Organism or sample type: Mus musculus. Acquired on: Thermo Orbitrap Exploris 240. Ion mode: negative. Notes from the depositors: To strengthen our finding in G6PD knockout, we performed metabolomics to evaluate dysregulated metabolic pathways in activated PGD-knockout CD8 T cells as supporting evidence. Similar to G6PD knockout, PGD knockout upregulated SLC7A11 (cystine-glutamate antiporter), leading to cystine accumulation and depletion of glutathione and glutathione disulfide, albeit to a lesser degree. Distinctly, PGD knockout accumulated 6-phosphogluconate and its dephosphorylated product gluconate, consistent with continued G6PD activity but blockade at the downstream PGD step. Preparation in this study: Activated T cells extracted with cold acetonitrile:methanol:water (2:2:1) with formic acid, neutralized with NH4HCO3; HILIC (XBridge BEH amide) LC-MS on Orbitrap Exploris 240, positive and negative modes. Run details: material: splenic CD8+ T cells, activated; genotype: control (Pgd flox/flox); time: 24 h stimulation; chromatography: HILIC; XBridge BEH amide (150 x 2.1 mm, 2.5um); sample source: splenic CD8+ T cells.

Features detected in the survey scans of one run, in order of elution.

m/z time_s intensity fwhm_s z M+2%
260.110 111 6.8e4 7 - -
534.303 112 4.1e5 8 1 -
421.226 112 2.9e5 9 1 -
274.130 112 2.2e5 5 - -
485.303 112 1.9e5 7 1 -
98.949 112 1.3e5 11 - -
215.038 112 1.0e5 8 - -
321.211 112 9.9e4 9 1 -
167.837 112 6.8e4 25 - -
506.271 112 6.4e4 8 1 -
344.978 112 6.4e4 9 - -
659.249 112 5.9e4 7 1 -
513.166 112 5.8e4 12 1 -
280.117 112 5.3e4 11 2 -
340.966 112 4.5e4 9 - -
439.113 112 3.4e4 8 - -
207.070 112 3.3e4 10 - -
307.196 112 3.3e4 6 - -
230.997 113 5.1e5 11 1 5
465.304 113 5.0e5 10 1 -
309.175 113 4.0e5 8 1 27
456.274 113 1.9e5 7 1 -
337.206 113 1.4e5 8 1 19
312.973 113 1.2e5 8 - -
268.983 113 7.9e4 8 - -
169.834 113 6.5e4 30 - -
83.025 113 6.4e4 12 - -
569.265 113 6.2e4 7 1 -
155.874 113 5.3e4 5 - -
248.990 113 5.2e4 11 - -
362.968 113 4.6e4 7 - -
367.230 113 4.3e4 7 - -
199.007 113 3.9e4 10 - -
216.075 113 3.9e4 5 - -
100.946 113 3.3e4 11 - -
229.083 113 3.3e4 6 - -
469.251 113 2.9e4 10 - -
155.002 114 3.4e5 58 - -
201.023 114 2.8e5 11 1 -
294.983 114 2.6e5 8 1 -
353.199 114 2.2e5 8 1 -
465.289 114 2.0e5 7 1 -
353.214 114 1.1e5 7 1 -
202.079 114 8.9e4 13 1 -
279.164 114 8.4e4 8 - -
381.230 114 8.3e4 11 1 -
179.919 114 8.2e4 24 - -
258.036 114 7.4e4 6 2 -
259.118 114 6.4e4 13 - -
499.149 114 6.2e4 13 1 -
200.986 114 5.7e4 11 - -
237.839 114 4.9e4 21 - -
283.075 114 4.6e4 6 - -
423.181 114 4.5e4 10 - -
121.322 114 4.4e4 7 - -
334.978 114 4.3e4 8 - -
481.299 114 3.8e4 7 - -
500.300 114 3.6e4 8 - -
498.285 114 3.4e4 6 - -
181.917 114 3.4e4 20 - -
323.190 114 3.2e4 10 - -
337.054 114 2.9e4 8 - -
367.215 114 2.8e4 10 - -
493.319 114 2.8e4 7 - -
557.201 115 4.7e5 5 1 -
250.145 115 2.1e5 7 1 -
281.125 115 2.0e5 11 2 -
278.097 115 1.7e5 5 2 -
183.013 115 1.2e5 7 - -
397.226 115 1.1e5 7 1 -
351.126 115 9.5e4 8 1 -
262.976 115 7.3e4 8 - -
168.989 115 6.8e4 8 - -
290.083 115 6.7e4 5 - -
218.986 115 6.5e4 10 - -
212.979 115 5.7e4 8 - -
585.196 115 4.8e4 5 - -
437.257 115 4.5e4 7 - -
425.257 115 4.5e4 8 - -
409.166 115 4.4e4 10 - -
81.297 115 3.7e4 7 - -
164.901 115 3.6e4 21 - -
217.018 115 3.3e4 19 - -
351.160 115 3.3e4 8 - -
495.336 115 3.0e4 6 - -
637.361 115 2.8e4 4 - -
365.176 115 2.8e4 7 - -
249.150 116 1.8e5 6 1 16
485.305 116 1.8e5 7 1 -
337.185 116 1.6e5 8 1 47
277.145 116 1.2e5 7 1 -
467.304 116 8.8e4 7 1 -
229.054 116 8.7e4 7 - -
307.146 116 5.8e4 8 - -
215.067 116 5.7e4 5 - -
395.150 116 5.2e4 8 - -
269.811 116 5.0e4 23 - -
339.209 116 4.9e4 10 - -
77.793 116 4.1e4 8 - -
230.091 116 3.4e4 10 - -
266.101 116 3.3e4 4 - -
188.986 117 6.1e5 16 1 4
315.137 117 5.6e5 7 1 -
281.060 117 5.4e5 15 2 -
434.308 117 2.8e5 6 1 -
203.002 117 1.8e5 15 - -
353.048 117 1.8e5 15 1 -
323.169 117 1.7e5 7 1 44
309.154 117 1.6e5 8 1 25
135.945 117 1.0e5 9 - -
283.138 117 9.6e4 8 - -
485.135 117 7.8e4 12 1 -
105.920 117 7.3e4 11 - -
162.982 117 5.9e4 9 - -
441.252 117 4.8e4 7 - -
118.993 117 4.1e4 9 - -
282.058 117 4.0e4 6 - -
103.921 117 3.7e4 10 - -
137.941 117 3.5e4 8 - -
406.276 117 3.3e4 6 - -
325.150 117 2.7e4 9 - -
178.881 118 6.2e5 7 - -
180.879 118 2.6e5 22 - -
283.111 118 2.3e5 7 1 -
226.018 118 1.0e5 12 - -
162.903 118 9.1e4 20 - -
270.026 118 5.8e4 9 - -
181.054 118 4.5e4 8 - -
295.138 118 4.4e4 7 - -
230.013 118 3.8e4 13 - -
397.205 118 3.5e4 7 - -
339.163 118 2.7e4 7 - -
399.220 120 5.1e4 7 - -
211.134 120 4.9e4 11 - -
307.159 120 3.7e4 7 - -
267.109 120 3.5e4 7 - -
355.194 120 3.2e4 9 - -
310.016 120 2.7e4 7 - -
213.964 121 4.2e5 11 1 8
297.244 121 4.0e5 6 1 -
277.018 121 1.6e5 9 1 -
212.002 121 1.1e5 10 - -
341.178 121 4.0e4 10 - -
209.082 121 3.9e4 7 - -
269.213 122 3.0e5 6 1 -
223.134 122 1.5e5 7 1 -
287.106 122 7.7e4 7 - -
327.164 122 4.7e4 9 - -
283.228 122 4.6e4 6 - -
289.103 122 2.9e4 5 - -
253.145 123 3.0e5 8 1 -
242.013 123 2.2e5 12 1 -
239.997 123 1.2e5 9 - -
160.897 123 4.2e4 5 - -
120.901 123 3.4e4 5 - -
241.181 123 3.3e4 5 - -
129.056 125 3.7e5 9 1 -
116.907 125 1.4e5 6 - -
282.021 125 1.4e5 7 - -
118.904 125 1.3e5 6 - -
348.256 125 8.9e4 4 - -
211.053 125 6.5e4 7 - -
188.905 125 5.3e4 15 - -
156.067 125 5.2e4 8 - -
388.252 125 3.9e4 5 - -
162.894 125 3.7e4 7 - -
239.129 126 4.6e5 5 1 -
239.149 126 1.9e5 5 2 -
320.227 126 1.1e5 5 - -
413.200 126 5.9e4 8 - -
147.012 126 5.7e4 10 - -
393.040 126 4.0e4 5 - -
240.139 126 4.0e4 7 - -
479.305 126 3.1e4 5 - -
280.622 127 2.1e5 5 - -
207.012 127 6.7e4 5 - -
255.088 127 5.3e4 7 - -
423.420 127 5.1e4 7 - -
232.141 127 3.9e4 5 - -
248.080 129 6.1e5 5 2 -
299.260 129 5.5e5 6 1 -
172.958 129 3.9e5 6 - -
225.133 129 2.7e5 5 2 -
341.268 129 9.6e4 5 - -
381.373 129 9.1e4 6 - -
367.064 129 6.1e4 4 - -
409.404 129 5.8e4 7 - -
451.273 129 4.7e4 5 - -
395.389 129 4.5e4 6 - -
165.056 129 3.8e4 10 - -
327.254 129 2.9e4 6 - -
483.169 130 2.9e5 5 1 -
313.239 130 1.8e5 5 - -
367.357 130 1.5e5 6 1 -
407.633 130 1.4e5 10 2 -
285.244 130 1.3e5 5 - -
241.072 130 1.1e5 5 - -
162.020 130 6.0e4 5 - -
273.134 130 3.3e4 6 - -
365.341 131 5.5e5 6 1 -
325.312 131 2.5e5 6 1 -
353.341 131 1.1e5 6 - -
137.024 131 1.0e5 6 - -
419.256 131 9.2e4 5 - -
199.007 131 5.7e4 5 - -
478.146 131 3.8e4 5 - -
359.294 132 4.3e5 5 1 -
339.325 132 3.8e5 6 - -
84.951 132 2.8e5 8 - -
337.312 132 2.2e5 6 - -
363.325 132 1.3e5 5 - -
566.137 132 7.8e4 5 - -
391.224 132 7.6e4 5 - -
256.029 132 7.6e4 5 - -
381.336 132 4.8e4 4 - -
227.997 132 4.6e4 5 - -
351.326 132 3.6e4 5 - -
368.262 133 3.2e5 6 1 -
333.280 133 3.1e5 4 - -
668.282 133 2.5e5 4 - -
433.273 133 2.3e5 5 - -
773.535 133 2.0e5 5 - -
72.701 133 2.0e5 4 - -
232.024 133 1.9e5 5 - -
243.197 133 1.9e5 4 - -
347.258 133 1.9e5 4 - -
251.129 133 1.8e5 7 - -
357.278 133 1.8e5 6 - -
189.104 133 1.8e5 4 - -
313.286 133 1.5e5 4 - -
379.215 133 1.3e5 5 - -
295.264 134 5.3e5 4 - -
623.201 134 3.9e5 6 1 -
717.299 134 3.7e5 5 - -
405.242 134 3.6e5 4 - -
227.690 134 3.3e5 3 - -
188.096 134 2.1e5 4 - -
769.503 134 1.6e5 4 - -
377.199 134 1.5e5 4 - -
285.255 134 1.4e5 6 - -
343.284 134 1.4e5 4 - -
100.934 134 1.0e5 11 - -
686.292 134 9.1e4 3 - -
339.289 134 7.2e4 4 - -
155.874 134 4.8e4 10 - -
284.257 135 5.3e5 4 - -
686.197 135 4.3e5 4 - -
265.157 135 3.7e5 4 - -
489.325 135 3.3e5 6 - -
70.816 135 2.7e5 6 - -
301.218 135 2.3e5 8 - -
339.925 135 2.1e5 19 - -
71.067 135 2.1e5 5 - -
377.235 135 1.2e5 5 - -
641.092 135 8.2e4 4 - -
256.243 136 4.9e5 6 - -
284.276 136 4.5e5 4 - -
388.154 136 3.4e5 8 1 -
299.260 136 3.1e5 6 - -
369.300 136 1.2e5 8 - -
70.313 136 1.2e5 4 - -
249.186 136 1.2e5 5 - -
215.838 136 9.1e4 23 - -
110.976 136 7.3e4 10 - -
525.489 137 6.1e5 5 1 -
914.534 137 4.9e5 5 1 -
703.299 137 4.4e5 8 1 -
535.473 137 4.1e5 5 - -
182.046 137 3.7e5 11 - -
896.544 137 3.6e5 5 - -
461.293 137 3.5e5 6 1 -
721.290 137 3.2e5 7 1 -
161.914 137 3.1e5 12 - -
118.005 137 2.4e5 54 - -
300.201 137 2.2e5 6 - -
341.268 137 2.0e5 8 - -
282.280 137 1.6e5 7 - -
946.524 137 1.4e5 4 - -
341.002 137 1.3e5 13 - -
119.035 137 8.4e4 10 - -
417.904 137 7.7e4 8 - -
71.013 137 6.1e4 7 - -
886.503 138 4.3e5 4 1 -
171.103 138 3.8e5 5 - -
753.280 138 3.3e5 6 1 -
315.254 138 3.2e5 5 - -
187.098 138 2.6e5 4 - -
258.240 138 2.5e5 5 - -
737.285 138 2.2e5 7 - -
375.256 138 2.2e5 6 - -
868.512 138 1.9e5 4 - -
409.089 138 1.9e5 5 - -
301.238 138 1.9e5 4 - -
693.259 138 1.7e5 6 - -
509.457 138 1.5e5 4 - -
735.269 138 1.3e5 7 1 -
434.308 138 1.2e5 10 - -
162.940 138 8.3e4 22 - -
125.900 138 6.9e4 9 - -
894.207 139 4.9e5 5 1 69
564.345 139 4.7e5 7 1 -
156.963 139 4.5e5 23 - -
271.228 139 4.5e5 5 - -
497.457 139 4.4e5 4 1 -
277.181 139 3.0e5 4 - -
286.184 139 2.9e5 5 - -
675.268 139 2.8e5 6 1 -
351.031 139 2.7e5 6 - -
968.225 139 2.6e5 5 1 69
317.251 139 2.4e5 6 - -
266.079 139 2.3e5 6 - -
251.142 139 2.3e5 4 - -
750.305 139 2.3e5 7 1 -
203.087 139 2.0e5 5 - -
732.295 139 1.9e5 6 - -
722.273 139 1.3e5 5 - -
134.895 139 1.1e5 35 - -
363.071 139 9.9e4 7 - -
725.248 139 9.3e4 6 - -
165.021 139 8.5e4 40 - -
130.944 139 6.1e4 14 - -
695.312 140 3.1e5 6 1 -
387.095 140 2.8e5 11 - -
243.899 140 2.3e5 17 - -
225.186 140 2.2e5 5 - -
734.310 140 2.2e5 7 - -
312.291 140 1.8e5 8 - -
222.874 140 1.8e5 10 - -
239.201 140 1.6e5 7 - -
265.218 140 1.4e5 6 - -
697.292 140 1.4e5 6 - -
458.400 140 1.1e5 7 - -
550.334 140 1.0e5 6 - -
500.337 140 9.5e4 6 - -
407.294 141 4.5e5 7 1 -
319.228 141 2.2e5 7 - -
277.018 141 1.9e5 7 - -
249.893 141 1.5e5 13 - -
224.871 141 1.5e5 13 - -
407.632 141 1.4e5 5 - -
283.228 141 1.3e5 4 - -
343.226 141 1.3e5 7 - -
367.263 141 1.2e5 4 - -
345.242 141 1.1e5 4 - -
501.216 141 1.1e5 4 - -
521.384 141 6.5e4 5 - -
454.426 141 6.4e4 4 - -
356.170 142 3.7e5 4 - -
445.368 142 2.2e5 6 1 -
295.228 142 1.6e5 9 - -
461.363 142 1.5e5 7 - -
211.170 142 1.0e5 5 - -
311.099 142 8.7e4 8 - -
706.278 142 6.9e4 4 - -
485.348 142 5.6e4 4 - -
263.023 142 4.9e4 7 - -
407.246 143 4.4e5 6 1 -
326.270 143 3.8e5 6 1 -
354.299 143 3.8e5 6 1 -
443.246 143 3.4e5 6 1 -
282.244 143 2.3e5 4 - -
423.204 143 1.9e5 4 - -
183.037 143 1.4e5 18 - -
324.291 143 1.0e5 5 - -
231.943 143 8.6e4 24 - -
310.275 143 7.3e4 4 - -
398.362 144 5.6e5 6 1 -
450.091 144 3.9e5 5 - -
461.399 144 3.7e5 6 1 -
384.347 144 3.0e5 6 - -
206.168 144 2.8e5 8 - -
150.009 144 2.4e5 5 - -
261.149 144 2.3e5 7 - -
194.082 144 2.2e5 7 - -
395.209 144 2.0e5 6 - -
230.155 144 2.0e5 5 - -
600.110 144 1.8e5 8 - -
359.221 144 1.7e5 6 - -
750.126 144 1.5e5 6 1 -
674.128 144 1.4e5 7 1 -
489.430 144 1.4e5 7 - -
340.284 144 1.3e5 7 - -
517.337 144 1.3e5 4 - -
321.244 144 1.2e5 6 - -
197.154 144 1.1e5 12 - -
291.196 144 9.9e4 7 - -
254.212 144 9.6e4 6 - -
162.903 144 8.7e4 5 - -
368.315 144 7.9e4 8 - -
824.145 144 7.8e4 8 1 -
155.874 144 7.1e4 7 - -
227.693 145 6.1e5 8 - -
343.168 145 5.7e5 7 1 -
206.156 145 3.5e5 6 - -
467.213 145 3.4e5 8 1 -
359.545 145 2.8e5 7 - -
352.182 145 2.4e5 5 - -
240.196 145 2.0e5 5 - -
263.165 145 1.9e5 7 - -
250.145 145 1.8e5 10 - -
